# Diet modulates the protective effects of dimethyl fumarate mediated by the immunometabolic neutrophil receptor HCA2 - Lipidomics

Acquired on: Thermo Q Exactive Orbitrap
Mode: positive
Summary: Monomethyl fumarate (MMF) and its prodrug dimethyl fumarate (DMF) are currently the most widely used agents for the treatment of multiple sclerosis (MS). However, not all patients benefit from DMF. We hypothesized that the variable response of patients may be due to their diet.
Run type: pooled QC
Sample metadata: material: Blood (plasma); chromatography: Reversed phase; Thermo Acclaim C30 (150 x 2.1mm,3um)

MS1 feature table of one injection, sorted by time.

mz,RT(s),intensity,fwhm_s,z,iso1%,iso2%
1635.1552,653,1.8e6,16,-,-,-
2423.7620,653,1.6e6,16,-,-,-
1237.3788,656,8.2e6,10,2,164,-
1226.3859,656,6.4e6,16,2,112,-
2023.9743,656,6.1e6,16,1,154,-
2046.9724,656,5.1e6,13,2,272,-
2455.7816,656,4.9e6,13,-,-,-
2439.7658,656,3.8e6,13,-,-,-
2021.9603,656,2.3e6,13,2,208,-
2050.9780,656,2.1e6,13,-,-,-
796.6174,659,7.0e6,26,-,-,-
1630.6746,659,5.5e6,12,2,179,-
1618.6747,659,3.6e6,16,-,-,-
848.6183,659,2.7e6,12,-,-,-
1213.3744,659,2.7e6,16,-,-,-
1620.6853,659,2.6e6,16,-,-,-
2034.9688,659,2.5e6,16,2,203,-
2404.7692,662,1.1e7,18,-,-,-
2001.4772,662,8.9e6,12,-,-,-
1607.1799,662,8.2e6,25,-,-,-
2394.7746,662,7.7e6,28,-,-,-
634.5398,662,7.1e6,12,1,53,-
2392.2694,662,6.4e6,28,2,219,-
889.5813,662,4.7e6,12,1,55,-
748.5870,662,4.7e6,15,-,-,-
718.5357,662,4.5e6,18,-,-,-
1998.9791,662,3.9e6,24,2,182,-
1609.1959,662,2.8e6,26,-,-,-
2383.2851,665,9.6e6,13,1,37,-
2383.7806,665,8.9e6,22,1,54,-
599.5035,665,4.3e6,12,1,49,-
786.4399,665,3.3e6,19,-,-,-
1504.1247,665,2.9e6,13,-,-,-
2460.7618,665,2.6e6,16,1,104,-
1984.9663,665,2.4e6,16,-,-,-
2421.7549,665,1.8e6,32,-,-,-
787.6648,668,1.2e7,23,-,-,-
1964.9932,668,9.8e6,16,2,238,-
2752.0819,668,8.6e6,9,-,-,-
1571.9804,668,7.0e6,16,1,96,-
